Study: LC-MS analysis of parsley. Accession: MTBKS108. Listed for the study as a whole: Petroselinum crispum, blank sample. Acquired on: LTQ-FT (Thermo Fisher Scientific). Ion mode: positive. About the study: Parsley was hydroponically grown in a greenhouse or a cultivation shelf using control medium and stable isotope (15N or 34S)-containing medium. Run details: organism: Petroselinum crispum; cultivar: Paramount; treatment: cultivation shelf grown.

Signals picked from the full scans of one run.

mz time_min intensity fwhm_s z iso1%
635.213 46.50 4.3e4 14 1 24
552.881 46.50 4.0e4 8 - -
691.101 46.50 3.8e4 14 - -
1265.396 46.50 3.7e4 14 1 70
301.071 46.53 9.3e4 16 1 15
614.314 46.53 4.0e4 18 - -
614.321 46.57 4.6e4 44 - -
498.255 46.70 7.9e4 15 1 22
481.228 46.70 4.2e4 15 1 24
357.133 46.73 4.2e4 14 1 25
519.186 46.75 6.5e4 14 1 25
1245.317 46.75 4.3e4 14 1 63
552.907 46.84 3.2e4 22 - -
271.060 46.91 7.6e4 20 - -
651.117 46.91 6.4e4 17 - -
1215.307 46.94 3.9e4 23 1 60
614.307 46.97 4.4e4 14 - -
552.875 46.97 4.1e4 8 - -
1193.322 47.00 8.3e4 14 1 61
614.341 47.00 4.0e4 17 - -
691.133 47.00 3.7e4 17 - -
595.203 47.04 1.0e5 16 1 31
666.225 47.04 7.3e4 18 1 23
560.198 47.04 4.9e4 18 1 26
815.277 47.07 7.7e4 29 1 44
552.892 47.07 4.2e4 28 - -
555.223 47.14 6.7e4 17 1 34
451.087 47.14 2.9e4 19 1 31
459.150 47.20 1.0e5 19 1 18
476.176 47.20 7.6e4 21 1 21
671.222 47.20 4.1e4 19 - -
979.325 47.28 5.4e4 15 1 50
671.234 47.31 1.2e5 26 - -
711.229 47.31 9.1e4 17 1 35
706.271 47.31 8.3e4 22 1 34
865.220 47.31 6.8e4 11 1 40
434.202 47.31 6.2e4 17 1 23
661.270 47.31 3.2e4 16 1 29
1121.352 47.31 3.0e4 11 - -
1161.346 47.35 5.1e4 11 1 64
552.896 47.35 4.3e4 15 - -
433.105 47.35 3.8e4 15 1 24
614.328 47.38 4.9e4 13 - -
1083.263 47.45 7.0e4 19 1 56
614.344 47.45 4.4e4 24 - -
893.324 47.48 9.9e4 26 1 53
681.167 47.48 9.0e4 15 1 31
614.357 47.48 3.3e4 17 - -
645.113 47.51 4.0e4 18 1 25
681.255 47.51 3.8e4 13 1 30
751.309 47.51 3.5e4 17 1 54
540.194 47.57 4.4e4 15 2 44
1119.379 47.60 5.2e4 13 1 54
469.229 47.60 3.2e4 11 - -
486.255 47.63 6.5e4 11 - -
581.166 47.63 5.6e4 15 1 31
691.110 47.63 4.6e4 5 - -
691.136 47.66 4.2e4 22 - -
130.234 47.69 4.9e4 11 - -
614.323 47.72 8.0e4 13 - -
483.721 47.72 3.6e4 111 - -
171.076 47.72 3.4e4 16 - -
751.772 47.72 3.0e4 62 - -
614.310 47.76 8.4e4 25 - -
959.679 47.76 6.3e4 114 - -
1382.139 47.76 3.9e4 11 - -
394.912 47.76 3.4e4 12 - -
671.964 47.76 3.1e4 47 - -
964.825 47.78 8.4e4 118 - -
967.419 47.78 6.8e4 120 - -
650.959 47.78 4.3e4 11 - -
519.113 47.78 3.4e4 18 - -
434.203 47.78 3.0e4 11 - -
677.021 47.81 5.7e4 112 - -
562.073 47.81 5.7e4 125 - -
839.164 47.81 4.1e4 54 - -
651.086 47.81 3.4e4 30 1 33
483.072 47.81 3.1e4 113 - -
1301.387 47.81 3.1e4 38 1 67
564.720 47.81 3.0e4 53 - -
843.097 47.84 8.1e4 118 - -
1120.611 47.84 6.9e4 49 - -
130.234 47.84 6.2e4 8 - -
612.647 47.84 5.7e4 111 - -
1125.872 47.84 5.2e4 36 - -
847.067 47.84 4.5e4 62 - -
845.077 47.84 3.4e4 60 - -
394.922 47.84 3.4e4 15 - -
519.587 47.84 3.3e4 67 2 77
615.792 47.84 3.0e4 84 - -
519.212 47.87 8.2e4 116 1 30
516.974 47.87 7.5e4 114 - -
1124.113 47.87 7.0e4 28 - -
1305.320 47.87 6.3e4 36 1 33
481.779 47.87 3.5e4 111 - -
651.217 47.87 2.9e4 36 - -
552.884 47.89 1.1e5 12 - -
691.097 47.89 9.8e4 18 - -
562.952 47.89 8.2e4 118 - -
750.205 47.89 7.6e4 65 - -
561.196 47.89 6.4e4 112 - -
502.623 47.89 6.3e4 12 - -
748.643 47.89 6.2e4 50 - -
560.323 47.89 6.2e4 109 - -
747.089 47.89 5.7e4 65 - -
675.750 47.89 5.6e4 111 - -
1127.636 47.89 5.5e4 38 - -
518.464 47.89 5.4e4 111 - -
519.114 47.89 4.8e4 21 - -
518.838 47.89 4.3e4 65 - -
425.299 47.89 3.9e4 10 - -
610.567 47.89 3.9e4 60 - -
368.594 47.89 3.5e4 19 - -
520.715 47.89 3.5e4 60 - -
479.851 47.89 3.4e4 44 - -
460.740 47.89 3.3e4 19 - -
482.101 47.89 3.3e4 56 - -
651.212 47.89 3.2e4 30 - -
652.178 47.92 1.4e5 28 1 17
614.328 47.92 1.1e5 36 - -
552.896 47.92 9.5e4 15 - -
962.245 47.92 7.7e4 118 - -
502.633 47.92 6.2e4 19 - -
673.222 47.92 5.8e4 111 - -
394.928 47.92 5.3e4 22 - -
495.150 47.92 3.9e4 12 - -
480.492 47.92 3.5e4 58 - -
368.601 47.92 3.4e4 21 - -
460.748 47.92 3.3e4 14 - -
1348.917 47.92 3.3e4 30 - -
1343.880 47.92 3.1e4 30 - -
1353.997 47.92 3.0e4 34 - -
691.118 47.95 9.6e4 38 - -
271.058 47.95 7.6e4 34 - -
130.234 47.95 6.5e4 16 - -
789.845 47.95 6.0e4 32 - -
1122.359 47.95 5.8e4 40 - -
846.071 47.95 4.1e4 58 - -
966.121 47.95 3.6e4 76 - -
651.081 47.95 2.9e4 30 1 31
691.128 47.98 5.9e4 8 - -
394.932 47.98 4.9e4 28 - -
1301.141 47.98 4.3e4 36 1 110
651.100 47.98 4.3e4 14 - -
651.090 47.98 4.0e4 26 - -
1105.767 47.98 4.0e4 19 - -
460.752 47.98 3.2e4 19 - -
517.718 48.01 8.5e4 120 - -
502.639 48.01 7.1e4 14 - -
481.135 48.01 5.5e4 114 - -
921.483 48.01 4.3e4 19 - -
651.348 48.01 3.9e4 15 - -
518.091 48.01 3.5e4 116 - -
1129.407 48.01 3.2e4 40 - -
450.505 48.01 3.1e4 55 - -
559.451 48.01 2.9e4 82 - -
614.740 48.03 7.0e4 116 - -
552.919 48.03 6.0e4 9 - -
502.654 48.03 4.0e4 12 - -
1303.227 48.07 5.1e4 38 - -
614.336 48.10 8.4e4 18 - -
691.090 48.13 3.7e4 12 - -
532.178 48.13 3.6e4 15 2 46
552.882 48.20 6.7e4 8 - -
789.834 48.20 4.5e4 23 - -
1382.167 48.20 4.3e4 21 - -
613.692 48.20 4.0e4 91 - -
921.469 48.20 3.2e4 23 - -
502.634 48.23 4.6e4 12 - -
171.076 48.23 3.8e4 29 - -
183.086 48.23 3.6e4 21 - -
535.108 48.23 3.3e4 11 - -
753.276 48.29 3.1e4 25 - -
614.318 48.32 7.3e4 19 - -
691.104 48.32 6.3e4 19 - -
171.076 48.32 4.7e4 22 - -
183.085 48.32 3.5e4 21 - -
1105.749 48.32 3.2e4 23 - -
171.076 48.35 3.9e4 13 - -
434.202 48.38 5.1e4 19 - -
614.335 48.38 4.3e4 13 - -
552.903 48.38 3.8e4 11 - -
417.175 48.38 3.5e4 11 1 25
614.343 48.41 6.4e4 9 - -
552.910 48.41 5.6e4 13 - -
691.131 48.41 5.1e4 11 - -
502.646 48.41 3.1e4 13 - -
907.303 48.44 3.8e4 18 1 70
301.071 48.44 3.7e4 8 - -
691.110 48.48 4.3e4 10 - -
614.293 48.51 6.7e4 8 - -
502.607 48.51 3.7e4 13 - -
691.092 48.54 5.4e4 13 - -
740.270 48.54 4.5e4 11 1 39
370.638 48.54 4.0e4 9 2 52
502.618 48.54 3.3e4 9 - -
789.815 48.54 3.2e4 11 - -
504.208 48.57 6.6e4 15 1 23
552.878 48.57 4.9e4 9 - -
436.164 48.57 3.8e4 15 - -
